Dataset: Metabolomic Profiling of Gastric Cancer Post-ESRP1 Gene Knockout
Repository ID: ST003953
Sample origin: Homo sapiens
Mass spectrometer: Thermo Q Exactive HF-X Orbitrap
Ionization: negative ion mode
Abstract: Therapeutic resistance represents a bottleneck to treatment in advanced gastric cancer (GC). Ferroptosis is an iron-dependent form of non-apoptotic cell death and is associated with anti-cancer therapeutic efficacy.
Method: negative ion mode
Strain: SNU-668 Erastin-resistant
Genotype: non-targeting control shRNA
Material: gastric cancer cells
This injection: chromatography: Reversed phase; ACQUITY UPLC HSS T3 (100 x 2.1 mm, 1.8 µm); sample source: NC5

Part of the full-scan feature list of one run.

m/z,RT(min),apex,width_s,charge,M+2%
164.835,7.36,1.2e7,5,-,-
282.844,7.36,6.4e6,5,1,-
290.876,7.36,5.9e6,5,1,-
261.860,7.37,5.1e7,6,1,50
131.889,7.37,2.3e7,3,-,-
372.772,7.37,8.1e6,4,1,85
327.787,7.37,8.0e6,5,1,79
265.854,7.37,5.8e6,6,1,-
201.858,7.37,3.9e6,5,-,-
251.831,7.38,1.3e8,4,1,66
259.862,7.38,4.1e7,6,1,-
434.711,7.38,5.6e6,4,-,-
370.775,7.38,4.0e6,5,-,-
224.812,7.39,2.5e8,4,1,80
128.891,7.39,1.9e8,5,1,102
138.920,7.39,1.4e8,7,1,-
222.814,7.39,1.4e8,4,1,-
228.806,7.39,8.7e7,4,1,25
249.834,7.39,8.5e7,4,1,-
132.885,7.39,8.0e7,5,1,19
320.731,7.39,5.0e7,4,-,-
318.734,7.39,4.4e7,4,1,-
302.765,7.39,2.9e7,5,-,-
255.825,7.39,2.8e7,4,1,19
345.753,7.39,1.9e7,4,1,93
321.732,7.39,1.9e7,4,-,-
316.737,7.39,1.6e7,4,-,-
298.771,7.39,1.4e7,4,1,-
312.794,7.39,1.2e7,5,-,-
349.748,7.39,1.1e7,4,1,37
328.763,7.39,1.1e7,5,1,91
343.756,7.39,7.1e6,4,-,-
332.758,7.39,6.6e6,5,1,33
338.792,7.39,6.3e6,5,-,-
422.686,7.39,5.6e6,4,-,-
404.720,7.39,4.9e6,4,-,-
326.766,7.39,4.8e6,4,1,-
326.723,7.39,4.7e6,4,-,-
396.688,7.39,4.4e6,4,-,-
325.790,7.39,4.0e6,5,-,-
322.729,7.39,3.4e7,4,1,45
300.768,7.39,2.8e7,5,-,-
304.762,7.39,1.9e7,4,1,39
301.769,7.39,1.2e7,4,-,-
303.766,7.39,1.1e7,5,-,-
424.683,7.39,8.1e6,4,1,83
152.972,7.39,7.9e6,9,-,-
317.738,7.39,7.2e6,4,-,-
314.791,7.39,6.2e6,5,1,37
406.717,7.39,5.9e6,4,-,-
408.714,7.39,4.8e6,5,1,43
268.762,7.39,4.2e6,3,-,-
398.685,7.39,3.8e6,3,1,55
155.910,7.40,2.3e8,5,1,75
234.840,7.40,1.7e8,5,1,64
232.843,7.40,1.2e8,5,1,-
159.905,7.40,4.4e7,5,1,7
238.835,7.40,3.6e7,5,1,19
310.797,7.40,1.4e7,5,-,-
112.922,7.40,1.3e7,16,-,-
308.800,7.40,7.1e6,5,-,-
340.789,7.40,5.6e6,5,-,-
311.798,7.40,5.4e6,5,-,-
444.740,7.41,9.2e6,5,1,63
442.743,7.41,8.2e6,5,-,-
443.744,7.41,4.6e6,3,-,-
313.795,7.41,4.2e6,5,-,-
348.821,7.42,1.2e7,2,1,62
454.769,7.42,7.9e6,2,-,-
452.772,7.42,7.7e6,2,-,-
346.824,7.42,6.3e6,2,1,-
453.773,7.42,5.4e6,3,-,-
456.767,7.42,4.4e6,2,1,-
320.826,7.42,4.0e6,5,1,91
455.770,7.42,3.9e6,2,-,-
244.869,7.43,1.5e8,6,1,48
242.872,7.43,1.2e8,6,1,-
269.891,7.43,2.9e7,8,1,100
165.939,7.43,2.3e7,11,1,50
248.864,7.43,1.6e7,6,1,12
358.850,7.43,1.4e7,5,-,-
462.801,7.43,1.0e7,5,-,-
273.886,7.43,9.7e6,3,1,-
356.852,7.43,9.6e6,5,-,-
464.798,7.43,8.7e6,5,1,43
360.847,7.43,7.2e6,5,1,-
359.851,7.43,5.9e6,4,-,-
463.802,7.43,5.4e6,5,-,-
357.853,7.43,5.3e6,4,-,-
460.804,7.43,4.8e6,5,-,-
450.775,7.43,4.2e6,2,1,-
296.910,7.43,4.2e6,2,1,-
148.949,7.43,9.5e7,5,1,44
366.881,7.43,2.0e7,3,1,97
472.830,7.43,1.0e7,3,1,56
175.968,7.43,6.3e6,4,1,21
586.810,7.43,5.5e6,3,-,-
576.781,7.43,4.7e6,3,1,78
152.943,7.43,4.4e6,5,-,-
104.959,7.43,3.9e6,5,-,-
